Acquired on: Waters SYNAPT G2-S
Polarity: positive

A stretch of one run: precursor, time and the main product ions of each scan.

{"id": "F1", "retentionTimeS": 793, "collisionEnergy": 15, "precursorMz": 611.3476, "mz_values": [88.0410, 99.0047, 99.0750, 100.0592, 141.0875, 142.1073, 183.0602, 184.1194, 243.1291, 243.1375, 261.1447, 262.1483, 263.1408, 263.1541, 359.1177, 361.1164, 473.3488, 513.3767, 514.3773, 514.4026, 515.3787, 611.3484], "intensity_values": [3, 6, 8, 3, 3, 9, 4, 10, 4, 3, 64, 7, 5, 3, 9, 3, 4, 100, 28, 3, 9, 12]}

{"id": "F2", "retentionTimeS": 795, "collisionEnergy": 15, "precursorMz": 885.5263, "mz_values": [127.0744, 160.1077, 160.1411, 184.0941, 201.1872, 239.2015, 243.2280, 257.2476, 267.2290, 276.2237, 283.0392, 285.2384, 286.2430, 313.2903, 323.2513, 337.0963, 339.3086, 341.2650, 341.3207, 342.2651, 342.3231, 356.0488, 399.4051, 421.3358, 625.4777, 625.5176, 626.5223, 627.5290, 628.5449, 629.5294, 630.4857, 727.9038, 748.1656, 790.4177, 867.6705, 885.5310], "intensity_values": [7, 9, 4, 4, 5, 4, 23, 5, 22, 4, 5, 23, 7, 6, 4, 4, 6, 16, 65, 16, 9, 4, 6, 5, 13, 100, 47, 25, 4, 6, 6, 4, 8, 4, 4, 33]}

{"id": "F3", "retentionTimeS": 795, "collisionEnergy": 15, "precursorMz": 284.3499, "mz_values": [86.1059, 88.9553, 96.1085, 97.1225, 107.1026, 110.9743, 121.1229, 122.1195, 136.1301, 151.1198, 154.1011, 159.0092, 160.1355, 176.0263, 178.0533, 183.1030, 183.9352, 194.0914, 218.2079, 226.1918, 240.2548, 246.1371, 284.3499], "intensity_values": [1, 5, 1, 3, 1, 1, 2, 1, 2, 1, 1, 1, 3, 1, 1, 1, 1, 1, 2, 1, 1, 2, 100]}

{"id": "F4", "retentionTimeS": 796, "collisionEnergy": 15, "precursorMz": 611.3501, "mz_values": [67.0724, 143.1106, 145.1249, 159.0795, 183.0625, 184.1164, 198.8889, 243.1336, 261.1472, 262.1468, 263.1430, 359.1209, 440.6953, 513.3552, 513.3802, 514.3799, 515.3886, 561.9769, 611.3456, 611.3571], "intensity_values": [4, 4, 4, 3, 5, 9, 3, 5, 59, 9, 4, 10, 3, 3, 100, 40, 4, 3, 3, 7]}

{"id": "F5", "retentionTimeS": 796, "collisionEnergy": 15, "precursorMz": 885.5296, "mz_values": [93.0875, 105.0888, 183.1368, 201.1803, 217.2112, 243.2294, 245.2098, 245.2512, 257.2455, 267.2303, 269.2442, 277.2345, 283.0383, 285.2411, 293.2317, 341.2644, 341.3219, 342.2709, 342.3256, 344.2713, 395.3294, 396.3317, 447.2799, 493.3666, 506.4039, 625.5200, 626.5200, 627.5336, 628.4982, 628.5349, 629.3943, 631.5078, 726.9792, 867.5176, 868.5352, 885.5343], "intensity_values": [7, 5, 7, 6, 8, 10, 5, 4, 9, 14, 16, 6, 8, 17, 10, 30, 100, 7, 18, 4, 11, 8, 6, 7, 5, 95, 64, 28, 6, 7, 5, 6, 5, 5, 7, 68]}

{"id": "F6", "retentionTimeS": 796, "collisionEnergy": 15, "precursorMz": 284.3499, "mz_values": [73.0479, 79.0716, 88.0967, 95.1058, 141.0883, 147.1013, 171.0670, 175.1061, 178.2030, 187.1328, 204.1948, 221.9148, 244.0166, 244.1752, 247.2528, 284.3498], "intensity_values": [1, 1, 2, 3, 1, 2, 2, 1, 1, 2, 5, 1, 2, 3, 3, 100]}

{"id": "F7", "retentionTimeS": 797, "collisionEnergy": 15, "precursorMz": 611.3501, "mz_values": [99.0056, 111.1379, 129.0929, 132.0682, 158.0465, 175.0720, 183.0650, 184.1176, 218.0513, 227.7766, 231.1424, 243.1354, 261.1413, 261.1473, 262.1448, 262.1498, 263.1420, 359.1227, 360.1186, 385.1689, 411.3123, 430.9718, 473.3549, 499.9719, 513.3772, 514.3825, 515.3703, 515.3865, 524.5949, 611.3476], "intensity_values": [8, 4, 4, 5, 4, 4, 6, 4, 5, 4, 3, 6, 14, 29, 3, 8, 5, 3, 3, 6, 4, 3, 4, 9, 100, 32, 6, 12, 3, 13]}

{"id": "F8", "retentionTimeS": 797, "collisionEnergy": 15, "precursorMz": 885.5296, "mz_values": [121.1233, 163.1719, 168.1116, 171.1377, 203.1633, 205.9211, 243.2317, 267.2295, 283.0386, 285.2411, 286.2425, 286.2499, 291.2084, 341.2647, 341.3218, 342.2685, 342.3210, 383.8616, 395.3246, 421.3427, 529.6666, 605.4885, 618.5049, 625.5190, 625.5395, 626.5155, 626.5276, 627.5259, 628.5220, 628.5397, 657.1637, 657.3664, 747.4845, 791.4194, 792.1451, 885.5338], "intensity_values": [11, 5, 5, 5, 4, 10, 17, 17, 10, 16, 6, 8, 4, 15, 62, 14, 8, 5, 9, 6, 8, 5, 6, 100, 8, 24, 25, 19, 7, 13, 6, 6, 6, 5, 5, 57]}

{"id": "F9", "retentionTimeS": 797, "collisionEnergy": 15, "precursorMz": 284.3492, "mz_values": [93.9081, 95.1037, 106.9819, 107.0800, 152.0937, 164.1398, 205.2127, 210.8362, 212.1275, 230.9789, 235.0128, 242.2696, 243.8058, 247.7714, 254.1960, 259.8154, 280.2959, 280.3045, 284.3495], "intensity_values": [1, 2, 1, 1, 3, 6, 2, 1, 2, 1, 3, 2, 1, 1, 1, 1, 2, 2, 100]}

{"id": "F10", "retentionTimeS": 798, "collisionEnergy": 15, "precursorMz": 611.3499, "mz_values": [98.0440, 99.0759, 141.0843, 141.0878, 142.1086, 159.0810, 183.0658, 184.1183, 201.1888, 243.1355, 245.1318, 261.1470, 263.1410, 359.1162, 513.3790, 514.3820, 514.5602, 515.3791, 516.3752, 611.3478], "intensity_values": [4, 4, 4, 4, 5, 6, 3, 14, 3, 5, 4, 44, 4, 9, 100, 35, 4, 8, 5, 12]}

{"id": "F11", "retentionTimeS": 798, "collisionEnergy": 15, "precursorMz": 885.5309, "mz_values": [155.1070, 171.1387, 193.2202, 198.1568, 224.1737, 227.2222, 228.2245, 243.2258, 243.2315, 267.2294, 268.2337, 275.2177, 283.0382, 285.2395, 315.3809, 341.2619, 341.3214, 341.3279, 342.3247, 369.3163, 395.3275, 396.3293, 397.1526, 454.3887, 491.6609, 519.3545, 601.4415, 619.2875, 624.4961, 625.5186, 626.5232, 627.5330, 628.5321, 630.4733, 868.4860, 885.5333], "intensity_values": [4, 6, 5, 8, 4, 5, 6, 5, 15, 36, 6, 5, 6, 21, 5, 47, 42, 18, 20, 5, 12, 5, 7, 5, 5, 10, 8, 6, 10, 100, 53, 14, 13, 5, 5, 58]}

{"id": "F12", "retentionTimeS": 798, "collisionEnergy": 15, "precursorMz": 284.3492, "mz_values": [157.0996, 165.0788, 170.2089, 202.1418, 206.1123, 232.1287, 242.1181, 246.1296, 284.3505], "intensity_values": [2, 1, 3, 1, 1, 1, 1, 1, 100]}

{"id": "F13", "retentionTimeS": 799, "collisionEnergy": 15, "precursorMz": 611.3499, "mz_values": [93.0895, 109.1221, 125.0918, 139.0996, 147.1375, 159.0827, 183.0630, 184.1161, 201.1462, 243.1366, 261.1463, 262.1508, 263.1437, 322.8518, 324.3072, 359.1225, 360.1206, 395.3409, 426.5058, 437.3520, 473.3566, 479.3298, 507.3640, 513.3799, 513.6096, 513.6790, 514.3773, 514.3868, 515.3718, 516.3784, 602.8516, 611.3473], "intensity_values": [4, 3, 4, 4, 4, 9, 10, 13, 4, 6, 80, 12, 11, 3, 4, 10, 4, 7, 5, 4, 4, 3, 6, 100, 4, 4, 21, 28, 4, 6, 6, 10]}

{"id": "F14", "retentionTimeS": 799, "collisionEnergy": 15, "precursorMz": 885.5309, "mz_values": [131.1091, 159.1373, 173.1547, 175.1671, 183.1346, 197.1517, 199.1671, 201.1848, 227.2189, 228.2245, 243.2305, 244.2322, 257.2464, 267.2302, 269.2473, 283.0382, 284.0478, 285.2384, 299.2495, 303.2459, 317.1845, 339.3055, 341.2611, 341.3219, 342.2711, 342.3236, 357.7089, 393.0564, 602.5210, 625.5190, 626.3596, 626.5208, 627.5341, 628.5356, 867.4756, 885.5296], "intensity_values": [4, 4, 5, 6, 4, 4, 5, 7, 4, 7, 15, 4, 4, 10, 5, 5, 6, 27, 5, 4, 4, 4, 30, 58, 11, 17, 4, 4, 5, 100, 4, 34, 16, 7, 4, 47]}

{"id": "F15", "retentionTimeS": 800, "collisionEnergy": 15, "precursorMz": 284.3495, "mz_values": [59.9948, 134.9323, 148.1382, 155.1096, 160.0746, 194.7888, 227.1520, 229.1366, 241.2485, 284.3503], "intensity_values": [1, 2, 3, 2, 2, 2, 3, 2, 3, 100]}

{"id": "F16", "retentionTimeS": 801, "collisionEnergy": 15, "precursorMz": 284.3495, "mz_values": [115.0759, 131.0813, 141.0887, 182.9416, 184.1412, 190.1820, 192.9948, 214.9703, 223.7400, 225.0924, 236.1971, 240.0923, 240.2554, 284.3515], "intensity_values": [9, 3, 3, 2, 5, 2, 10, 5, 12, 2, 2, 6, 2, 100]}

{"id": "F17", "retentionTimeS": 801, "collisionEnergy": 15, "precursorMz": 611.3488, "mz_values": [88.0432, 102.0561, 142.1051, 227.2189, 243.1295, 243.1356, 256.8322, 261.1436, 261.7233, 270.2667, 297.0291, 325.2971, 328.3113, 335.0707, 359.1183, 415.3907, 423.3122, 513.3446, 513.3799, 514.3774, 514.3905, 538.7839, 611.3412, 611.3577], "intensity_values": [4, 4, 8, 4, 3, 4, 4, 45, 4, 4, 4, 3, 4, 3, 9, 4, 3, 3, 100, 10, 11, 4, 8, 5]}

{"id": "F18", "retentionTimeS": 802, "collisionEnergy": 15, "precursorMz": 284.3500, "mz_values": [73.9838, 84.0828, 115.0714, 132.1006, 133.1083, 148.1103, 153.1499, 172.1379, 175.1662, 180.2213, 184.0944, 184.1734, 192.1612, 220.2014, 231.1009, 232.2119, 237.0566, 241.2350, 242.1912, 284.3502], "intensity_values": [3, 1, 3, 1, 1, 2, 2, 1, 1, 3, 1, 2, 2, 2, 1, 2, 2, 1, 1, 100]}

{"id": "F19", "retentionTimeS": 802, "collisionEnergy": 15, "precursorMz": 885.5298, "mz_values": [95.1058, 117.0916, 161.1577, 197.1520, 215.1656, 227.2187, 243.2297, 257.2471, 267.2298, 267.2348, 269.2437, 283.0393, 285.2372, 285.2495, 286.2417, 288.2585, 295.2597, 337.2595, 341.2649, 341.3189, 342.3252, 342.3365, 349.7738, 395.3312, 600.8199, 625.5197, 626.5202, 626.5336, 627.4553, 627.5253, 627.5337, 628.5314, 653.4307, 767.8690, 867.4928, 885.5219], "intensity_values": [7, 7, 6, 7, 5, 11, 13, 6, 18, 7, 6, 8, 31, 5, 9, 6, 5, 4, 43, 49, 25, 4, 7, 7, 4, 100, 38, 14, 5, 7, 18, 14, 6, 8, 5, 28]}

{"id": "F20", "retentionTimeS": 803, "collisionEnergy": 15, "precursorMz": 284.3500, "mz_values": [91.0723, 135.1382, 139.0685, 144.0768, 171.1126, 201.1798, 222.1694, 284.3489], "intensity_values": [2, 3, 2, 2, 1, 7, 2, 100]}

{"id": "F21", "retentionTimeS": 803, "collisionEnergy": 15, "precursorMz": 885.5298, "mz_values": [91.0741, 155.0298, 171.1356, 186.1638, 201.1840, 205.1803, 213.1874, 227.2213, 241.2176, 243.2283, 244.2345, 257.2483, 258.1680, 267.2289, 270.9810, 283.0369, 285.2402, 341.2643, 341.3210, 342.2708, 342.3218, 343.3239, 360.2795, 454.4214, 549.5085, 579.9358, 591.5040, 601.2748, 625.5186, 626.5176, 626.5284, 627.5300, 632.4958, 804.0765, 867.6272, 885.5251], "intensity_values": [5, 6, 7, 6, 11, 8, 6, 13, 6, 9, 5, 5, 8, 27, 13, 11, 22, 43, 70, 10, 19, 8, 6, 7, 5, 8, 7, 10, 100, 54, 20, 27, 13, 6, 5, 54]}

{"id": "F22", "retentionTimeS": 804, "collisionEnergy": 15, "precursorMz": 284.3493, "mz_values": [67.0723, 81.9134, 96.1022, 113.0889, 128.0834, 137.0433, 144.0846, 145.0822, 162.1232, 171.0458, 174.0290, 174.1149, 190.1861, 195.1977, 213.1047, 213.1143, 225.1361, 231.9903, 232.9402, 237.1915, 281.9558, 284.3505], "intensity_values": [1, 2, 6, 2, 2, 1, 2, 1, 2, 5, 3, 2, 1, 2, 2, 7, 3, 2, 2, 6, 2, 100]}

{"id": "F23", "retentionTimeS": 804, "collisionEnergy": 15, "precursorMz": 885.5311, "mz_values": [83.1042, 93.0910, 133.0882, 225.1835, 227.2201, 243.2304, 244.2365, 257.2418, 261.0611, 267.2239, 267.2332, 268.2359, 273.2064, 283.0357, 285.2423, 323.2531, 341.2561, 341.2668, 341.3194, 342.2670, 342.3227, 370.8846, 375.2039, 395.3282, 396.3326, 533.4755, 617.9905, 625.5178, 626.5217, 627.5312, 628.5366, 669.1605, 830.0954, 866.5593, 876.5961, 885.5277], "intensity_values": [9, 6, 6, 6, 13, 13, 8, 6, 6, 7, 13, 6, 7, 14, 41, 6, 6, 27, 80, 31, 18, 7, 8, 10, 11, 8, 9, 100, 74, 46, 18, 6, 7, 6, 6, 68]}

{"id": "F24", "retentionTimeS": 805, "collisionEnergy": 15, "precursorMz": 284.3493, "mz_values": [67.0466, 107.1067, 171.1383, 203.0241, 220.1246, 239.0907, 240.2514, 241.2585, 253.1669, 268.1748, 284.3504], "intensity_values": [1, 5, 2, 2, 2, 2, 4, 4, 2, 5, 100]}

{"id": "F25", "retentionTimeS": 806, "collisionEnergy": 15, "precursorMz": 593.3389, "mz_values": [98.0835, 107.1075, 109.1233, 114.0579, 132.0740, 136.0821, 149.0970, 165.0490, 166.1046, 192.0627, 193.0690, 210.0723, 222.0711, 243.1333, 261.1440, 264.0817, 265.0854, 266.0904, 311.2688, 323.0978, 324.1020, 341.1092, 341.8058, 342.1092, 342.1166, 342.7276, 343.1051, 406.2269, 458.2232, 465.7982, 471.3286, 499.3663, 507.3525, 574.5435, 593.3342, 593.3457], "intensity_values": [4, 3, 8, 7, 6, 4, 6, 5, 4, 51, 5, 4, 14, 3, 11, 100, 6, 8, 3, 17, 3, 98, 3, 9, 10, 3, 7, 3, 3, 3, 5, 4, 4, 3, 14, 7]}

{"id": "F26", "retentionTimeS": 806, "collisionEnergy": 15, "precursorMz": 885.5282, "mz_values": [155.0278, 155.1091, 171.1376, 174.8106, 183.1398, 185.1515, 199.1696, 215.2060, 227.2195, 228.2203, 241.2142, 243.2296, 257.2488, 267.2299, 283.0418, 285.2367, 286.2452, 293.2317, 324.2591, 341.2636, 341.3203, 342.2747, 342.3273, 343.2738, 359.2709, 395.3301, 577.5228, 625.5195, 626.5248, 627.5289, 644.0955, 644.7739, 707.6733, 719.9114, 840.5009, 885.5331], "intensity_values": [4, 7, 4, 7, 6, 5, 4, 5, 10, 5, 5, 12, 7, 16, 5, 19, 9, 7, 6, 36, 69, 7, 11, 11, 7, 14, 4, 100, 40, 22, 7, 5, 5, 5, 4, 57]}

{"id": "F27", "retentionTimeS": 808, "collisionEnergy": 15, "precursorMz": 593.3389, "mz_values": [72.0638, 84.0981, 95.0680, 102.0539, 114.0572, 124.0983, 136.0825, 142.1096, 155.0357, 166.1070, 192.0614, 193.0603, 193.0682, 210.0770, 222.0725, 223.0776, 243.1339, 244.1466, 247.2298, 261.1490, 264.0823, 265.2923, 277.2354, 309.2402, 323.0994, 341.1092, 342.1065, 342.1136, 355.2355, 380.6975, 409.9167, 457.3694, 490.1689, 497.3409, 497.3536, 593.3387], "intensity_values": [6, 5, 4, 5, 8, 6, 29, 6, 5, 12, 54, 5, 13, 7, 31, 4, 4, 8, 6, 14, 78, 4, 4, 10, 18, 100, 7, 7, 5, 7, 4, 4, 4, 7, 4, 6]}

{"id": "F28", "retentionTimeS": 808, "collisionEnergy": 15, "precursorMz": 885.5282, "mz_values": [83.1070, 143.1072, 155.0329, 161.1536, 201.1819, 217.1856, 228.0798, 243.2325, 257.2443, 267.2256, 267.2321, 268.0351, 283.0360, 283.0431, 285.2375, 293.2266, 299.2574, 341.2643, 341.3218, 342.2719, 342.3267, 359.2747, 395.3321, 396.3255, 572.4398, 587.4291, 602.2046, 608.4769, 625.5165, 626.5227, 627.5082, 627.5248, 627.5404, 627.8322, 628.5325, 885.5338], "intensity_values": [5, 4, 4, 5, 4, 4, 7, 11, 4, 18, 13, 4, 13, 4, 27, 7, 4, 30, 75, 6, 14, 4, 8, 5, 4, 4, 4, 4, 100, 48, 6, 33, 8, 4, 8, 59]}

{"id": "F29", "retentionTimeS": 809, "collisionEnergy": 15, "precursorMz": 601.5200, "mz_values": [93.0880, 97.1199, 99.0048, 109.1220, 123.1389, 133.1245, 151.1322, 171.1416, 173.1513, 180.9460, 192.0619, 196.9973, 243.2296, 245.2489, 261.2362, 261.2421, 279.2844, 317.2648, 325.6704, 341.3240, 342.3251, 377.1527, 380.3405, 395.3279, 396.3325, 453.0539, 462.1536, 478.8983, 484.0436, 517.0990, 540.0557, 561.3876, 569.3733, 577.4443, 598.8613, 601.5202], "intensity_values": [9, 6, 6, 14, 7, 6, 3, 4, 6, 3, 4, 3, 5, 4, 4, 4, 4, 6, 4, 16, 4, 3, 4, 4, 7, 5, 4, 3, 5, 3, 4, 3, 6, 5, 4, 100]}

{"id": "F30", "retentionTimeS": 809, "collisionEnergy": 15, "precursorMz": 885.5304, "mz_values": [119.1063, 139.1751, 145.1232, 155.1091, 171.1349, 187.1325, 187.1687, 242.2189, 243.2299, 255.2619, 257.2453, 258.2491, 267.2292, 285.2388, 285.2461, 286.2412, 302.2355, 313.2912, 341.2661, 341.3217, 342.3261, 343.2767, 353.2853, 468.3936, 530.5588, 575.5055, 577.5167, 625.5198, 626.5208, 627.5346, 687.4662, 732.0598, 786.5640, 868.7029, 885.5182, 885.5364], "intensity_values": [8, 7, 4, 4, 5, 13, 6, 4, 10, 4, 4, 4, 13, 23, 5, 7, 4, 6, 32, 69, 18, 5, 5, 4, 5, 4, 5, 100, 32, 19, 5, 4, 4, 4, 25, 20]}

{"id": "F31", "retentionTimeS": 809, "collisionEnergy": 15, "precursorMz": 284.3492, "mz_values": [107.0920, 133.9250, 136.0951, 147.1359, 156.1124, 158.0390, 160.0997, 166.9470, 207.1366, 226.2361, 229.0770, 240.2533, 265.2707, 284.3508], "intensity_values": [2, 2, 3, 2, 3, 2, 2, 1, 2, 1, 3, 2, 2, 100]}

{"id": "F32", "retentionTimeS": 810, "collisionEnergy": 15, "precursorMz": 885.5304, "mz_values": [159.1365, 163.1336, 201.1835, 243.2285, 243.2346, 245.2132, 257.2476, 267.2261, 267.2309, 268.2349, 269.2406, 280.2593, 283.0358, 285.2400, 306.2739, 339.3129, 341.2657, 341.3202, 342.2688, 342.3234, 342.3306, 395.3297, 468.3912, 585.4562, 612.4723, 625.5194, 626.5187, 627.5153, 627.5345, 628.5401, 629.4761, 631.4923, 743.5883, 867.4682, 885.5197, 885.5393], "intensity_values": [5, 6, 6, 5, 6, 6, 12, 6, 16, 9, 6, 5, 12, 11, 4, 7, 28, 42, 9, 18, 5, 9, 12, 4, 5, 100, 41, 6, 16, 8, 11, 6, 4, 4, 26, 35]}

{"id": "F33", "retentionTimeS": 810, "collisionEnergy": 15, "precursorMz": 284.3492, "mz_values": [54.9447, 67.0713, 105.0929, 109.1257, 113.1194, 133.1237, 143.0922, 145.0952, 145.1230, 158.0880, 164.1647, 166.0946, 171.0657, 179.1883, 229.1930, 269.1724, 284.3505], "intensity_values": [2, 2, 3, 4, 2, 2, 5, 1, 2, 4, 2, 4, 2, 3, 2, 2, 100]}

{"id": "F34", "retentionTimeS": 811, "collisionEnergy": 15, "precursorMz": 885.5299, "mz_values": [79.0750, 105.0897, 149.1548, 155.0331, 157.1218, 173.1165, 199.1689, 227.2262, 267.2319, 283.0413, 285.2390, 287.1157, 289.1998, 341.2662, 341.3203, 342.3263, 359.2751, 369.3193, 395.3311, 421.2793, 562.9305, 583.3262, 624.8210, 625.5181, 626.5258, 627.5153, 627.5316, 628.5311, 650.3340, 674.1307, 852.0737, 853.8405, 867.4862, 867.5357, 870.5347, 885.5283], "intensity_values": [5, 6, 5, 4, 6, 4, 5, 5, 12, 5, 30, 4, 4, 18, 40, 17, 6, 9, 4, 4, 6, 4, 4, 100, 35, 5, 11, 4, 5, 4, 6, 5, 5, 5, 4, 40]}

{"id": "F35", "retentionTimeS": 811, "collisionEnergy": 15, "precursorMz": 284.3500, "mz_values": [82.9357, 95.1069, 102.0804, 107.0788, 147.1260, 185.1582, 188.1363, 196.1463, 206.1251, 207.0659, 240.2481, 250.1963, 284.3495], "intensity_values": [4, 3, 2, 5, 3, 5, 2, 4, 9, 2, 3, 3, 100]}

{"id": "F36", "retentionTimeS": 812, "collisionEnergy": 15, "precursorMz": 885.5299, "mz_values": [145.1222, 157.1177, 159.1388, 181.0019, 201.1849, 211.1715, 227.2234, 228.2281, 243.2298, 258.2488, 267.2321, 270.2455, 275.2185, 277.2457, 285.2401, 286.2435, 323.2576, 341.2647, 341.3208, 342.2748, 342.3296, 360.2763, 363.2309, 395.3265, 483.1890, 538.2914, 608.4688, 610.0394, 625.5170, 626.5203, 626.5318, 627.5289, 628.5276, 643.5236, 670.8079, 885.5315], "intensity_values": [7, 5, 5, 42, 7, 9, 10, 9, 11, 4, 22, 4, 4, 6, 16, 13, 4, 23, 51, 4, 11, 5, 5, 11, 4, 7, 4, 4, 100, 48, 20, 26, 5, 4, 4, 48]}

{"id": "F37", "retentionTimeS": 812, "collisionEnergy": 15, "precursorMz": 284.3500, "mz_values": [56.0663, 112.1321, 159.1140, 161.1286, 177.0856, 186.1124, 195.1592, 203.0479, 214.1295, 239.1958, 243.2179, 266.2783, 267.1615, 268.1226, 268.3249, 284.3496], "intensity_values": [2, 2, 3, 3, 6, 3, 3, 2, 3, 3, 4, 8, 4, 5, 2, 100]}

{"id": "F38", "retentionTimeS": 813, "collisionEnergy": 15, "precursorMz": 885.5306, "mz_values": [69.0887, 79.0728, 131.1029, 173.1556, 185.1553, 199.1689, 227.2218, 243.2306, 244.2346, 264.2062, 267.2304, 269.2361, 285.2405, 286.2419, 313.2926, 323.2568, 339.2693, 341.2621, 341.3220, 342.2634, 342.2715, 342.3226, 395.3372, 396.3325, 421.3452, 577.5176, 593.3602, 625.5189, 626.5259, 627.5267, 628.5370, 664.1019, 733.5038, 812.0210, 867.4691, 885.5306], "intensity_values": [6, 6, 8, 5, 10, 7, 7, 25, 5, 6, 12, 5, 29, 6, 6, 5, 5, 31, 36, 9, 7, 17, 8, 7, 8, 9, 5, 100, 37, 13, 9, 5, 5, 6, 6, 65]}

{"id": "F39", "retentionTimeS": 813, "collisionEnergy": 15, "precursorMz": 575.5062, "mz_values": [67.0704, 69.0894, 92.0785, 93.0916, 97.1209, 101.0385, 111.1376, 123.1359, 151.1069, 165.0484, 175.1686, 192.0665, 217.2145, 223.2525, 240.2651, 243.2337, 250.1618, 263.2534, 263.2599, 264.0833, 283.2971, 320.7193, 327.1542, 329.1773, 334.2556, 335.1628, 340.6869, 341.1034, 360.1789, 395.4460, 441.3604, 480.0800, 508.2047, 511.3391, 515.4938, 575.5081], "intensity_values": [4, 5, 4, 7, 15, 34, 8, 4, 17, 6, 5, 10, 7, 14, 4, 6, 5, 12, 5, 9, 5, 10, 7, 6, 10, 8, 4, 4, 5, 4, 5, 11, 4, 4, 6, 100]}

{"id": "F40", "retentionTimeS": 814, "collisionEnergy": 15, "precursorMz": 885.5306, "mz_values": [119.1047, 131.1056, 145.1254, 172.1446, 188.1738, 227.2003, 239.1989, 243.2287, 267.2279, 267.2353, 268.2313, 269.2420, 273.0982, 283.0412, 285.2358, 285.2434, 313.2921, 314.2977, 327.3066, 335.0957, 341.2633, 341.3227, 342.2683, 342.3258, 355.2326, 395.3288, 395.3363, 577.5220, 621.3228, 625.4768, 625.5196, 626.5189, 626.5328, 627.5284, 879.3016, 885.5292], "intensity_values": [3, 4, 3, 4, 4, 4, 3, 4, 7, 4, 6, 5, 3, 8, 10, 9, 3, 3, 4, 6, 28, 53, 9, 6, 4, 4, 5, 6, 4, 3, 100, 38, 8, 20, 4, 38]}
